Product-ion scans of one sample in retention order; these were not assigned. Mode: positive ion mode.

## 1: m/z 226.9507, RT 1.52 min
158.964 100
108.986 39
165.137 8
140.144 8
139.070 8
112.036 8
109.100 6
159.966 6
208.107 6
121.066 6
122.977 6
160.117 6
214.145 5
153.025 5
95.110 5
95.071 5
164.798 3
118.074 3
96.966 2

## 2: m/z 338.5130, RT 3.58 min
244.165 100
110.070 55
226.127 27
240.126 26
147.111 24
129.101 23
312.151 16
274.153 15
244.129 14
245.168 12
130.085 12
217.131 11
143.117 11
298.154 11
198.106 10
245.129 9
250.129 9
266.162 8
247.133 8
104.051 8
184.109 8
226.153 8
120.079 8
116.070 6
313.187 6
171.112 6
203.114 6
115.085 5
102.053 5
320.165 5
175.103 4

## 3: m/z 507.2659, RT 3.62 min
507.265 100
110.069 17
244.165 11
266.159 6
371.689 4
147.112 4
244.127 4
245.168 3
434.205 3
129.101 3
498.260 3
312.153 2
320.173 2
386.193 2
372.188 2
498.579 2
226.156 2
240.135 2
499.762 2
401.219 2
420.216 2
488.284 2
101.107 2
395.204 2
360.679 1
387.147 1
371.791 1
111.074 1
267.169 1
440.805 1
453.923 1
493.263 1
501.281 1
203.101 1
505.280 1
245.131 1

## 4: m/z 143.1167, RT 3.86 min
128.048 100
117.057 92
115.053 69
108.951 32
116.049 27
101.948 27
97.967 26
98.953 26
129.048 24
126.046 20
118.064 19
116.056 18
112.086 15
99.891 8
140.046 8

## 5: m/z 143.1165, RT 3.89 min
115.052 100
129.045 55
118.070 49
116.049 45
117.068 44
116.968 43
117.056 39
116.983 35
100.074 32
126.089 32
128.051 23
105.070 21
136.957 18
105.049 18
127.054 15
116.128 10

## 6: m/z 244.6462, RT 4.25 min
120.081 100
130.063 83
154.072 58
103.052 47
98.058 41
181.075 40
110.069 37
144.081 32
195.092 30
131.083 26
223.088 19
182.083 17
241.093 17
119.073 15
105.066 15
206.148 15
95.056 14
131.065 14
172.112 12
118.064 12
222.053 12
129.069 12
111.075 11
132.079 11
121.085 10
130.085 10
227.146 10
112.109 10
243.133 10
131.046 10
136.042 9
225.171 9
118.940 9
146.059 9
181.096 9
97.064 8

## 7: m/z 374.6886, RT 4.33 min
244.165 100
167.081 68
233.095 34
185.092 32
217.133 20
147.112 18
245.149 14
245.168 12
215.085 12
129.101 11
104.051 11
245.129 10
102.053 9
226.154 8
168.084 6
130.085 6
243.079 5
261.089 4
340.131 4
120.079 3
122.059 3
234.099 3
218.136 3
186.095 3
101.106 2

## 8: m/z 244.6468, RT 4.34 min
154.073 100
120.079 97
130.064 32
217.132 26
98.058 18
172.113 15
155.076 8
148.075 8
110.070 7
131.047 6
230.195 6
121.083 5
116.069 5
218.135 5
197.129 5
117.067 5
131.081 5
153.063 5
103.052 4
97.074 4
242.247 3
146.057 3
112.026 3
227.119 3
200.072 3
104.057 3
105.047 3
152.055 3
162.101 3
159.083 3
197.093 3
135.115 3
178.109 3
105.068 3
115.086 3
135.063 3

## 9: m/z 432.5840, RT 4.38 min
429.730 100
430.232 54
244.128 37
148.059 24
120.080 22
244.164 21
167.082 19
372.260 17
430.732 17
348.224 17
308.696 16
245.130 15
284.123 13
185.077 12
186.124 12
429.228 11
116.070 11
309.195 11
143.117 11
129.102 10
429.260 10
427.891 9
185.164 9
397.207 9
130.050 8
217.134 8
147.075 8
215.140 7
173.129 6
136.074 6
251.121 6
430.905 6
246.131 6
364.686 6
149.021 6

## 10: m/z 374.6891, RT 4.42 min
244.165 100
167.081 67
233.095 35
185.092 30
217.133 20
147.111 18
245.149 15
215.085 13
245.167 12
104.051 10
226.154 9
129.101 9
245.129 9
102.053 8
243.080 7
120.079 5
168.084 5
130.085 5
340.132 4
261.090 4
234.098 4
186.095 3
122.059 3
218.136 2
140.069 2

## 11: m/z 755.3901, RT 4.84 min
440.249 100
244.129 92
229.154 66
212.103 51
755.397 22
201.123 21
441.253 20
753.447 19
245.131 16
169.134 12
510.329 12
230.159 11
147.075 10
527.245 9
343.198 8
173.128 8
411.259 8
314.168 8
184.107 7
314.208 7
197.128 7
310.213 6
167.083 6
230.113 6
326.173 6
413.202 5
442.255 5
553.332 5
227.103 5
482.336 5
316.150 5
397.247 5
511.328 4
183.150 4
309.149 4
155.081 4

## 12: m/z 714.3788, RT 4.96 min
470.262 100
341.180 72
244.129 63
365.220 54
428.214 46
129.100 45
217.130 45
314.172 45
714.384 44
215.139 37
226.117 36
518.256 34
357.212 33
230.114 32
326.207 32
337.224 32
197.126 31
183.147 28
488.252 27
211.145 25
245.127 24
116.068 22
440.246 22
373.205 20
155.078 19
120.080 19
212.104 19
252.136 19
500.264 19
711.432 18
159.092 17
263.137 17
278.189 17
218.125 17
231.118 17
229.157 17

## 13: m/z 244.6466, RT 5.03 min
243.087 100
198.066 49
172.086 44
197.129 23
120.079 13
216.077 11
198.132 8
130.064 8
141.100 7
154.073 7
170.070 6
200.082 6
169.133 5
173.091 5
98.059 4
145.074 3
199.071 3
121.082 3
217.134 2
105.068 2
101.069 2
201.086 2
113.107 2
118.066 2
170.133 2

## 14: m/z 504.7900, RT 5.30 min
116.069 100
230.113 89
173.128 65
229.154 33
401.235 32
501.294 27
501.794 21
244.127 21
201.122 21
110.070 14
401.737 13
476.258 13
343.702 13
211.144 11
363.177 11
120.080 9
231.116 9
407.206 9
215.138 9
129.101 9
213.158 9
230.158 9
229.099 8
387.218 8
226.119 8
502.293 8
326.209 7
402.236 7
244.164 7
504.789 7
213.086 6
503.282 6
251.147 6
438.738 6
329.705 6
104.051 6

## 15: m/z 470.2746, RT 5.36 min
229.154 100
470.274 58
404.728 23
342.202 13
230.158 12
356.200 9
405.228 8
155.081 7
342.704 7
390.728 6
410.252 6
391.230 5
116.070 4
127.085 4
183.149 4
313.694 3
447.271 3
217.105 3
245.125 3
467.274 3
405.727 2
215.138 2
120.079 2
331.191 2
217.132 2

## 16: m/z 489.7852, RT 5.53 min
326.207 100
229.154 56
203.103 29
173.128 27
453.245 25
116.069 21
327.210 20
340.162 20
226.118 15
171.149 12
201.123 12
199.144 11
454.247 8
425.248 7
340.123 6
393.212 6
136.074 6
235.144 6
230.157 6
487.193 5
399.203 5
217.132 5
106.048 5
204.104 4
470.262 4
342.178 4
455.261 4
393.714 4
244.130 4
389.727 4
384.210 4
245.129 4
120.080 4
375.706 4
263.139 3
365.218 3

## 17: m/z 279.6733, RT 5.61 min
201.046 100
122.059 94
185.092 74
129.101 72
116.070 51
145.082 51
190.995 50
244.204 49
95.084 48
153.093 48
260.174 48
140.061 46
266.160 46
265.258 45
278.155 43
139.088 42
260.204 42
209.092 40
120.079 39
160.050 39
186.095 39
267.102 39
109.099 38
224.828 38
238.839 38
250.164 38
144.078 36
222.095 36
259.089 36
174.097 34
125.092 33
188.064 33
99.091 32
100.075 32
137.136 32
214.123 32

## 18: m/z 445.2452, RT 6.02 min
235.144 100
136.074 91
229.154 91
383.228 84
263.138 44
399.202 42
245.128 34
217.134 30
286.176 22
155.080 18
384.231 17
236.147 14
230.158 11
314.179 10
360.192 9
400.207 8
137.078 6
264.142 6
337.223 6
246.132 6
314.678 5
127.085 5
445.243 4
183.149 4
287.180 4
252.134 4
417.215 4
379.697 4
132.100 3
270.144 3
342.181 3
120.079 3
291.175 3
116.069 3
254.149 3
365.218 3

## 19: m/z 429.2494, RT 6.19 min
116.069 100
110.070 61
229.153 32
419.207 23
149.023 20
120.079 18
197.127 14
391.206 13
379.267 10
96.079 10
169.131 9
98.059 8
155.116 8
223.151 8
424.222 8
244.128 8
325.194 8
226.084 8
396.184 8
420.208 8
200.137 7
244.166 7
245.119 7
316.165 7
150.025 7
182.129 7
275.172 7
250.090 7
158.084 6
244.083 6
183.114 6
248.107 6
351.149 6
195.115 6
136.078 6
202.121 6

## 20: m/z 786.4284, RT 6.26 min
473.276 100
229.155 75
245.116 48
474.277 46
215.138 43
230.112 41
244.131 37
326.206 36
344.183 30
126.053 30
120.080 29
187.107 28
129.100 27
212.103 25
197.129 24
211.145 23
116.068 23
136.074 23
284.124 23
342.183 23
583.325 22
217.132 21
377.226 21
279.171 21
147.075 17
171.151 16
226.119 16
316.147 16
201.123 16
337.221 15
171.112 15
263.138 15
428.211 14
426.235 14
572.333 14
213.085 14

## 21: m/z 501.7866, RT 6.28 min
229.155 100
383.229 57
136.074 36
185.165 35
213.160 34
245.129 17
399.201 17
286.176 15
384.231 13
217.133 12
376.225 11
116.070 10
501.786 10
395.710 9
230.158 9
244.128 8
155.081 8
183.150 7
473.276 6
408.192 6
120.079 5
436.237 5
186.167 5
330.164 5
326.205 5
377.226 5
132.101 5
261.123 4
127.086 4
337.224 4
287.177 4
381.200 4
330.664 4
388.186 4
268.165 4
215.139 3

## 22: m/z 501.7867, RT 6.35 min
229.155 100
136.075 45
217.133 30
116.069 22
245.128 20
171.149 20
383.231 18
183.147 18
230.158 16
110.070 15
325.185 14
120.078 14
183.113 14
228.138 13
215.138 12
244.134 11
155.080 11
230.111 10
359.211 10
185.163 10
455.267 10
130.064 9
223.151 9
126.052 9
151.084 9
211.139 9
263.138 9
322.171 9
166.087 9
156.078 8
426.196 8
472.287 8
167.083 7
363.231 7
127.086 7
132.078 7

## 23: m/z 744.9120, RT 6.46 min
229.155 100
437.202 42
169.133 25
550.289 21
473.278 20
409.206 17
230.159 17
215.138 16
625.377 16
244.127 16
338.134 15
245.113 15
326.208 13
526.817 11
744.916 11
230.111 11
197.127 10
742.454 8
438.205 8
624.879 8
551.287 8
344.179 7
497.313 7
607.310 7
310.138 7
686.407 6
116.070 6
211.143 6
381.211 6
509.280 6
442.255 6
693.341 6
213.123 5
360.193 5
327.208 5
410.209 5

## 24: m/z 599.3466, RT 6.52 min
473.275 100
474.279 30
230.114 23
229.155 19
116.069 17
376.223 14
296.197 13
360.192 11
411.738 11
244.131 10
331.160 10
326.210 8
475.282 8
245.131 7
279.172 7
342.180 6
215.138 6
599.352 6
395.267 6
483.261 5
231.116 5
460.271 5
312.124 5
298.176 5
273.137 4
572.340 4
595.329 4
120.078 4
334.176 4
361.196 4
573.349 4
119.081 4
217.132 4
211.145 3
295.692 3
335.181 3

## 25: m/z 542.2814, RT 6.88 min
473.275 100
132.101 89
409.206 64
213.088 55
508.280 47
120.080 47
485.740 46
486.242 44
183.149 44
528.280 42
136.074 40
542.286 40
474.277 40
342.183 38
337.224 34
295.191 33
475.219 29
437.215 28
509.279 26
284.158 26
365.219 25
381.211 25
528.782 24
272.128 24
169.134 23
395.267 22
245.117 21
116.069 20
279.170 20
130.063 19
425.716 19
155.080 18
492.312 18
295.688 18
352.700 17
368.725 17

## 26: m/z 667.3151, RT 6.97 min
229.154 100
217.133 27
274.155 16
155.080 14
230.158 14
289.117 13
473.277 11
408.190 9
245.127 7
183.149 7
436.186 7
130.063 6
664.335 6
217.106 6
231.160 6
398.136 6
275.159 5
441.295 5
290.120 5
326.205 4
192.064 4
230.116 4
218.134 4
437.193 4
116.069 3
495.265 3
227.104 3
261.136 3
433.207 3
215.139 3
303.152 3
418.174 3
266.067 3
531.300 3
244.126 3
376.221 3

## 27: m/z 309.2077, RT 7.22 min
193.133 100
129.100 93
157.078 60
107.050 59
110.059 57
144.044 42
306.217 41
130.084 39
95.046 36
146.022 34
120.079 33
219.089 32
301.202 32
235.148 31
151.083 30
164.147 30
101.104 29
254.869 29
226.100 29
169.050 27
187.878 27
237.137 27
133.105 25
166.137 25
169.098 25
122.061 25
140.103 25
164.117 25
289.223 25
221.040 24
253.916 24
96.081 24
100.108 24
119.073 24
119.102 24
147.117 24

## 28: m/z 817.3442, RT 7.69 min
817.345 100
433.213 15
473.276 13
217.107 13
116.070 10
155.069 9
229.152 8
129.100 8
268.129 7
173.079 6
330.103 6
562.234 6
537.233 5
650.018 5
587.178 5
455.312 5
230.117 5
431.079 5
461.236 5
134.088 5
631.728 5
145.064 5
389.181 5
179.127 5
211.122 5
263.174 5
614.814 5
358.027 4
393.170 4
453.239 4
777.341 4
192.947 4
360.192 4
381.247 4
691.699 4
274.184 4

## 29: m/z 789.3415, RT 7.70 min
415.143 100
229.153 83
154.086 68
268.127 61
160.111 46
133.082 45
250.124 39
478.269 39
213.090 39
541.235 39
230.116 36
364.224 36
290.149 32
529.224 32
253.155 31
455.271 31
183.147 31
576.737 31
690.060 31
297.176 30
650.278 30
580.287 29
318.149 29
342.174 29
573.247 29
539.129 28
564.174 28
347.120 28
493.243 27
601.549 27
151.085 26
213.123 26
237.152 26
249.158 26
124.084 26
158.097 26

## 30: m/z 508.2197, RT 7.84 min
508.220 100
133.084 33
358.160 22
155.070 18
102.066 13
217.105 13
173.079 12
146.094 12
124.080 10
116.084 10
505.213 10
131.085 9
177.111 9
151.084 8
111.042 6
190.122 6
504.230 6
199.124 5
348.803 5
462.206 5
215.129 5
337.225 5
294.102 5
411.267 5
466.716 5
323.168 5
334.140 5
194.105 5
249.218 5
419.790 5
389.184 5
243.151 5
253.165 5
353.170 5
416.852 5
109.072 5

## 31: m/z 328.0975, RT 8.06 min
117.035 100
130.064 69
131.067 37
119.031 34
118.039 27
268.076 18
328.099 16
102.012 9
136.075 8
180.066 7
104.007 7
105.069 7
181.083 6
138.053 5
170.096 5
247.096 5
246.097 5
139.017 5
270.070 5
132.071 4
95.084 4
97.097 4
199.095 4
121.052 4
132.042 3
184.097 3
197.093 3
168.101 3
98.972 3
118.064 3
229.086 3
110.059 3
137.083 3
255.869 3
198.091 3
175.983 3

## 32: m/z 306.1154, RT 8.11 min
117.035 100
130.064 89
180.081 30
102.011 17
198.091 9
181.087 8
131.068 8
143.072 7
118.038 6
246.096 6
170.060 5
119.031 5
170.096 4
167.073 4
228.084 3
168.081 3
156.080 3
132.043 3
144.077 2

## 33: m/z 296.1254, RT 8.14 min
132.044 100
126.054 86
130.064 39
131.068 37
133.046 35
151.062 32
214.122 29
215.126 29
158.060 16
196.084 15
180.065 14
186.128 13
137.070 13
153.100 12
187.131 11
138.054 11
113.046 10
146.059 9
144.079 9
159.063 8
127.056 7
163.051 7
104.049 7
164.034 6
153.075 6
296.125 6
152.069 5
147.062 5
165.040 5
197.087 5
122.081 5
236.105 5
134.051 5
121.075 4
96.043 4
145.084 4

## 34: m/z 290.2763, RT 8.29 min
130.064 100
132.043 89
214.123 74
158.059 44
95.083 29
131.066 24
196.112 20
146.058 19
123.116 18
109.099 17
186.126 14
97.101 10
215.128 10
107.084 9
187.128 9
172.113 9
144.081 9
110.103 9
154.083 9
133.045 8
120.045 8
122.058 7
246.221 7
124.121 7
159.062 7
199.099 6
181.089 6
98.973 6
111.078 6
104.055 5
121.026 5
165.939 5
107.047 5
150.136 5
163.065 5
180.140 5

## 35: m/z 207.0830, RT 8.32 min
131.084 100
117.067 25
115.054 22
144.055 20
141.069 19
98.060 13
129.070 12
116.062 12
117.934 11
128.061 10
131.051 10
125.093 10
132.092 9
125.058 9
105.043 8
120.043 8
130.068 8
103.052 8
135.053 8
103.919 8
142.952 7
103.066 7
136.120 7
154.078 7
116.960 7
193.077 7
183.143 6
145.065 6
159.082 6
127.865 6
196.116 6
99.061 6
168.968 6
111.965 6
114.091 5
136.042 5

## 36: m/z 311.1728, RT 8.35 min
311.174 100
167.061 25
214.126 25
98.059 24
298.272 22
132.042 18
129.073 17
266.130 16
121.100 15
158.059 15
264.008 15
222.192 13
199.967 13
137.079 12
170.058 12
132.081 12
105.068 12
157.083 12
237.189 11
189.990 11
219.171 11
131.066 11
169.168 11
214.887 11
186.127 10
137.067 10
165.069 10
261.219 10
110.097 10
122.059 10
143.117 10
168.061 10
184.891 10
280.263 10
146.058 9
185.070 9

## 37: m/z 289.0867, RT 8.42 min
105.068 100
191.118 31
168.102 13
99.079 11
132.043 9
122.095 8
151.057 8
152.059 8
153.052 8
130.064 6
106.070 5
186.127 5
192.119 5
121.099 4
95.084 4
103.052 4
214.127 4
131.083 3
123.114 3
126.035 3
208.088 3
173.109 3
104.060 3
132.085 2
136.032 2

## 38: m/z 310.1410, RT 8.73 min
95.084 100
130.064 80
131.067 58
132.043 57
229.141 46
96.087 35
228.138 23
133.046 18
310.142 15
146.059 11
201.145 10
158.060 8
147.062 8
200.142 8
250.120 7
159.063 7
132.070 7
173.078 6
144.080 5
145.082 4
172.075 4
97.089 3
230.143 3
155.067 3
211.131 3
251.123 3
160.073 2
98.973 2

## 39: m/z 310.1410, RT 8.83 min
95.084 100
131.067 81
130.064 79
132.043 53
229.142 46
96.087 44
228.138 25
144.080 16
132.070 14
145.083 14
236.103 11
200.140 10
158.061 10
133.049 10
310.141 8
215.126 8
214.123 7
121.099 7
187.094 7
172.076 7
146.086 5
211.130 5
186.127 5
306.157 5
104.054 5
126.054 4
98.971 4
154.063 4
97.091 4
129.053 4
180.061 4
250.121 4
103.073 3
173.112 3
103.052 3
134.049 3

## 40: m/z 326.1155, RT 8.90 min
167.061 100
280.144 93
185.070 52
195.055 26
281.145 19
168.063 17
250.122 14
213.064 13
130.064 9
95.083 9
140.046 8
313.207 8
111.117 8
162.966 7
105.038 7
240.866 7
119.082 6
263.138 6
229.139 6
262.133 6
153.124 6
144.080 6
153.103 6
294.285 6
126.984 6
146.063 6
191.014 6
188.146 5
118.035 5
195.870 5
213.984 5
113.962 5
160.076 5
149.061 5
205.091 5
170.164 5

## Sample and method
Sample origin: Xenorhabdus
Instrument: impact
Preparation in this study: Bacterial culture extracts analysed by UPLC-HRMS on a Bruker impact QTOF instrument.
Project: Xenorhabdus Photorhabdus GoetheUni
